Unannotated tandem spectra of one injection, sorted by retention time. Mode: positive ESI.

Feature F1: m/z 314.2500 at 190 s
mz:72.082 ab:0.06, mz:84.080 ab:0.07, mz:112.113 ab:0.35, mz:122.104 ab:0.06, mz:129.139 ab:0.10, mz:147.046 ab:0.12,
mz:180.138 ab:0.19, mz:208.171 ab:0.13, mz:222.186 ab:1.00, mz:223.191 ab:0.07, mz:279.243 ab:0.66, mz:280.248 ab:0.08,
mz:296.267 ab:0.35, mz:296.285 ab:0.07

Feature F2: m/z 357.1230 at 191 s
mz:96.081 ab:0.12, mz:114.093 ab:0.82, mz:195.100 ab:0.15, mz:196.079 ab:0.10, mz:203.051 ab:0.18, mz:203.059 ab:0.27,
mz:209.166 ab:0.17, mz:217.146 ab:0.14, mz:227.176 ab:0.29, mz:228.160 ab:1.00, mz:245.186 ab:0.41, mz:245.199 ab:0.10,
mz:341.241 ab:0.16, mz:341.255 ab:0.13

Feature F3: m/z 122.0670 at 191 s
mz:66.045 ab:0.11, mz:77.038 ab:0.82, mz:79.054 ab:0.69, mz:79.060 ab:0.19, mz:80.049 ab:0.22, mz:93.074 ab:0.17,
mz:106.063 ab:0.45, mz:106.069 ab:1.00, mz:107.049 ab:0.68, mz:107.059 ab:0.18, mz:107.072 ab:0.69, mz:107.080 ab:0.16,
mz:108.056 ab:0.12, mz:120.081 ab:0.26

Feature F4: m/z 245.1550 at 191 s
mz:51.027 ab:0.21, mz:83.004 ab:0.19, mz:86.095 ab:1.00, mz:104.105 ab:0.22, mz:109.070 ab:0.21, mz:121.105 ab:0.18,
mz:132.044 ab:0.29, mz:147.108 ab:0.17, mz:156.084 ab:0.22, mz:172.112 ab:0.29, mz:173.106 ab:0.19, mz:176.104 ab:0.17,
mz:200.111 ab:0.19, mz:201.137 ab:0.20

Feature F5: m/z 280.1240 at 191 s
mz:117.034 ab:0.07, mz:127.069 ab:0.11, mz:127.075 ab:0.25, mz:145.030 ab:0.61, mz:177.055 ab:0.53, mz:178.059 ab:0.09,
mz:190.164 ab:0.10, mz:191.172 ab:0.06, mz:201.054 ab:0.12, mz:202.049 ab:0.09, mz:202.059 ab:0.06, mz:206.060 ab:0.10,
mz:221.081 ab:1.00, mz:222.083 ab:0.11

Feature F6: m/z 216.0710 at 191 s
mz:128.061 ab:0.17, mz:128.067 ab:0.13, mz:129.069 ab:0.20, mz:130.065 ab:0.16, mz:143.083 ab:0.14, mz:153.067 ab:0.11,
mz:154.067 ab:0.25, mz:155.074 ab:0.44, mz:156.080 ab:0.25, mz:167.071 ab:0.11, mz:168.081 ab:1.00, mz:169.083 ab:0.09,
mz:170.097 ab:0.95, mz:171.102 ab:0.09

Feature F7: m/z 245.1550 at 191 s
mz:69.072 ab:0.28, mz:86.092 ab:0.30, mz:86.098 ab:1.00, mz:86.103 ab:0.51, mz:132.083 ab:0.15, mz:144.093 ab:0.15,
mz:145.089 ab:0.16, mz:158.105 ab:0.24, mz:159.102 ab:0.18, mz:160.113 ab:0.22, mz:170.100 ab:0.13, mz:187.124 ab:0.12,
mz:190.020 ab:0.14, mz:192.076 ab:0.14

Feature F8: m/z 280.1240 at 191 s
mz:70.073 ab:0.08, mz:117.038 ab:0.07, mz:127.072 ab:0.12, mz:143.087 ab:0.06, mz:145.029 ab:0.35, mz:145.036 ab:0.17,
mz:152.114 ab:0.08, mz:177.060 ab:0.38, mz:191.165 ab:0.13, mz:201.045 ab:0.06, mz:202.050 ab:0.15, mz:206.065 ab:0.08,
mz:221.082 ab:1.00, mz:222.088 ab:0.13

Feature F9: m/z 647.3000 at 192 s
mz:143.121 ab:0.21, mz:258.111 ab:0.20, mz:258.124 ab:0.22, mz:299.179 ab:0.25, mz:302.212 ab:0.19, mz:326.134 ab:0.24,
mz:378.220 ab:0.19, mz:397.086 ab:0.19, mz:457.232 ab:0.23, mz:460.258 ab:0.19, mz:551.288 ab:1.00, mz:561.299 ab:0.20,
mz:589.143 ab:0.26, mz:589.162 ab:0.37

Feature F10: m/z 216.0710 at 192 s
mz:128.052 ab:0.07, mz:128.064 ab:0.21, mz:129.070 ab:0.24, mz:130.066 ab:0.07, mz:143.070 ab:0.08, mz:143.081 ab:0.28,
mz:154.067 ab:0.22, mz:155.074 ab:0.36, mz:156.083 ab:0.13, mz:168.081 ab:0.93, mz:169.081 ab:0.07, mz:169.092 ab:0.07,
mz:170.097 ab:1.00, mz:171.098 ab:0.11

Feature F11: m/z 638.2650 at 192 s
mz:221.082 ab:1.00, mz:222.086 ab:0.08, mz:328.134 ab:0.01, mz:411.227 ab:0.01, mz:579.209 ab:0.45, mz:580.211 ab:0.12,
mz:599.973 ab:0.01, mz:603.220 ab:0.01

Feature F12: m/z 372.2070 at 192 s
mz:85.029 ab:0.03, mz:86.096 ab:0.04, mz:104.109 ab:0.03, mz:119.084 ab:0.04, mz:122.102 ab:0.05, mz:129.100 ab:0.04,
mz:135.119 ab:0.04, mz:150.130 ab:0.09, mz:175.126 ab:0.04, mz:192.165 ab:0.04, mz:192.176 ab:0.18, mz:210.186 ab:1.00,
mz:211.187 ab:0.04, mz:354.252 ab:0.04

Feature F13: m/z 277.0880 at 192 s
mz:120.084 ab:0.13, mz:130.064 ab:0.13, mz:147.067 ab:0.19, mz:148.075 ab:0.16, mz:160.077 ab:1.00, mz:162.092 ab:0.51,
mz:172.065 ab:0.24, mz:174.082 ab:0.32, mz:176.073 ab:0.13, mz:187.088 ab:0.41, mz:189.100 ab:0.75, mz:190.102 ab:0.12,
mz:231.113 ab:0.10, mz:233.095 ab:0.13

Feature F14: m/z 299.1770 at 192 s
mz:114.101 ab:0.20, mz:123.077 ab:0.25, mz:123.082 ab:0.42, mz:131.133 ab:0.24, mz:152.074 ab:0.13, mz:180.137 ab:0.14,
mz:219.147 ab:0.14, mz:221.166 ab:0.12, mz:222.149 ab:0.89, mz:222.160 ab:0.43, mz:223.148 ab:0.27, mz:239.180 ab:0.12,
mz:264.171 ab:1.00, mz:281.199 ab:0.17

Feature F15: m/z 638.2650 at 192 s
mz:145.029 ab:0.01, mz:203.078 ab:0.01, mz:221.081 ab:1.00, mz:222.084 ab:0.08, mz:251.094 ab:0.01, mz:579.209 ab:0.50,
mz:580.211 ab:0.13

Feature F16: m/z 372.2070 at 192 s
mz:84.082 ab:0.03, mz:85.027 ab:0.03, mz:107.089 ab:0.04, mz:120.080 ab:0.03, mz:123.117 ab:0.04, mz:127.041 ab:0.12,
mz:129.105 ab:0.10, mz:135.117 ab:0.03, mz:150.135 ab:0.06, mz:175.120 ab:0.04, mz:181.128 ab:0.03, mz:192.174 ab:0.11,
mz:210.187 ab:1.00, mz:211.189 ab:0.06

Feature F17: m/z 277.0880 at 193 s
mz:120.081 ab:0.08, mz:145.052 ab:0.08, mz:146.061 ab:0.08, mz:147.068 ab:0.15, mz:148.081 ab:0.07, mz:160.077 ab:0.61,
mz:161.085 ab:0.09, mz:162.093 ab:0.45, mz:172.072 ab:0.18, mz:174.080 ab:0.20, mz:187.087 ab:0.31, mz:189.104 ab:1.00,
mz:190.115 ab:0.08, mz:233.092 ab:0.17

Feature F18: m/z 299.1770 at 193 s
mz:70.063 ab:0.12, mz:109.067 ab:0.28, mz:114.107 ab:0.25, mz:123.081 ab:0.43, mz:124.088 ab:0.10, mz:131.131 ab:0.38,
mz:131.141 ab:0.11, mz:206.128 ab:0.09, mz:222.152 ab:1.00, mz:223.150 ab:0.28, mz:264.170 ab:0.90, mz:264.186 ab:0.20,
mz:265.178 ab:0.18, mz:281.196 ab:0.20

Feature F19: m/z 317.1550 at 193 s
mz:55.058 ab:0.08, mz:70.068 ab:0.08, mz:85.064 ab:0.34, mz:85.070 ab:0.22, mz:86.069 ab:0.11, mz:86.100 ab:0.20,
mz:87.055 ab:0.11, mz:114.093 ab:0.27, mz:128.107 ab:0.10, mz:146.060 ab:0.20, mz:159.114 ab:1.00, mz:173.132 ab:0.63,
mz:198.094 ab:0.10, mz:204.093 ab:0.08

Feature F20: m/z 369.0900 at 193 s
mz:91.056 ab:0.03, mz:116.071 ab:0.03, mz:119.051 ab:0.12, mz:129.029 ab:0.03, mz:142.093 ab:0.03, mz:147.045 ab:0.20,
mz:147.056 ab:0.04, mz:175.039 ab:1.00, mz:176.047 ab:0.07, mz:207.065 ab:0.70, mz:208.071 ab:0.10, mz:226.153 ab:0.05,
mz:235.136 ab:0.03, mz:324.149 ab:0.03

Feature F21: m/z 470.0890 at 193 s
mz:100.120 ab:0.03, mz:114.093 ab:0.05, mz:162.037 ab:1.00, mz:163.038 ab:0.04, mz:166.073 ab:0.04, mz:209.164 ab:0.02,
mz:210.148 ab:0.01, mz:213.196 ab:0.02, mz:227.175 ab:0.04, mz:322.252 ab:0.02, mz:326.283 ab:0.02, mz:340.264 ab:0.02,
mz:453.348 ab:0.03, mz:454.345 ab:0.02

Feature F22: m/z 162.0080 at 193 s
mz:90.034 ab:0.10, mz:91.054 ab:0.48, mz:101.038 ab:0.24, mz:101.046 ab:0.08, mz:116.050 ab:0.28, mz:117.059 ab:0.51,
mz:118.065 ab:0.42, mz:128.051 ab:1.00, mz:129.054 ab:0.14, mz:130.066 ab:0.31, mz:134.095 ab:0.15, mz:134.101 ab:0.15,
mz:146.097 ab:0.34, mz:147.105 ab:0.09

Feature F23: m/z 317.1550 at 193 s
mz:72.081 ab:0.12, mz:85.063 ab:0.41, mz:85.071 ab:0.19, mz:86.098 ab:0.23, mz:87.055 ab:0.17, mz:114.092 ab:0.21,
mz:128.050 ab:0.10, mz:130.068 ab:0.17, mz:132.108 ab:0.15, mz:146.059 ab:0.25, mz:159.115 ab:1.00, mz:173.129 ab:0.44,
mz:174.071 ab:0.11, mz:212.076 ab:0.14

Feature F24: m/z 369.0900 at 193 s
mz:91.057 ab:0.07, mz:97.034 ab:0.06, mz:114.088 ab:0.06, mz:119.046 ab:0.10, mz:119.054 ab:0.17, mz:147.044 ab:0.34,
mz:175.039 ab:1.00, mz:207.064 ab:0.98, mz:207.076 ab:0.13, mz:208.072 ab:0.11, mz:210.039 ab:0.05, mz:226.141 ab:0.07,
mz:226.152 ab:0.06, mz:324.134 ab:0.06

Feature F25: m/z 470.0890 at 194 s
mz:114.090 ab:0.02, mz:162.037 ab:1.00, mz:163.034 ab:0.03, mz:163.045 ab:0.03, mz:166.076 ab:0.03, mz:209.162 ab:0.02,
mz:213.202 ab:0.01, mz:227.178 ab:0.03, mz:244.201 ab:0.04, mz:322.252 ab:0.02, mz:340.256 ab:0.02, mz:357.291 ab:0.02,
mz:452.370 ab:0.01, mz:453.346 ab:0.04

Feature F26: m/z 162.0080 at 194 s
mz:89.042 ab:0.11, mz:91.054 ab:0.39, mz:101.037 ab:0.13, mz:101.043 ab:0.13, mz:116.053 ab:0.10, mz:117.058 ab:0.36,
mz:117.066 ab:0.10, mz:118.067 ab:1.00, mz:128.051 ab:0.93, mz:129.052 ab:0.16, mz:130.065 ab:0.15, mz:130.073 ab:0.13,
mz:134.104 ab:0.16, mz:146.099 ab:0.28

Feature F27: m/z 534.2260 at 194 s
mz:129.113 ab:0.10, mz:135.080 ab:0.06, mz:143.034 ab:0.63, mz:163.077 ab:0.09, mz:191.067 ab:0.09, mz:222.156 ab:0.07,
mz:237.106 ab:0.09, mz:246.082 ab:0.07, mz:251.099 ab:0.66, mz:255.134 ab:0.07, mz:299.147 ab:0.11, mz:372.132 ab:0.09,
mz:475.185 ab:1.00, mz:476.186 ab:0.19

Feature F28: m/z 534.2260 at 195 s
mz:143.035 ab:0.41, mz:163.076 ab:0.12, mz:191.063 ab:0.12, mz:191.075 ab:0.11, mz:246.080 ab:0.10, mz:251.101 ab:0.88,
mz:261.105 ab:0.10, mz:299.146 ab:0.10, mz:307.079 ab:0.10, mz:400.146 ab:0.11, mz:418.159 ab:0.12, mz:475.181 ab:1.00,
mz:475.201 ab:0.21, mz:476.186 ab:0.40

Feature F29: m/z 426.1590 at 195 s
mz:91.052 ab:0.13, mz:91.057 ab:0.27, mz:91.062 ab:0.10, mz:114.056 ab:1.00, mz:116.071 ab:0.23, mz:127.040 ab:0.15,
mz:128.070 ab:0.13, mz:143.122 ab:0.12, mz:172.062 ab:0.11, mz:174.073 ab:0.10, mz:174.082 ab:0.10, mz:204.100 ab:0.14,
mz:300.107 ab:0.11, mz:390.182 ab:0.09

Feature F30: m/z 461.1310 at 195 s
mz:86.095 ab:0.04, mz:108.046 ab:0.99, mz:109.030 ab:0.05, mz:126.056 ab:0.98, mz:146.060 ab:1.00, mz:147.061 ab:0.05,
mz:147.072 ab:0.04, mz:174.053 ab:0.16, mz:174.063 ab:0.08, mz:175.065 ab:0.04, mz:192.066 ab:0.14, mz:207.063 ab:0.04,
mz:215.136 ab:0.07, mz:247.132 ab:0.06

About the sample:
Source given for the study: cover crops
Preparation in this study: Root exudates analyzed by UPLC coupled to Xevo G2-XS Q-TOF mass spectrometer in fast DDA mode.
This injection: material: root exudate
Title: CoverCrop RootExudates LCMS/MS DDA
Keywords: cover crops
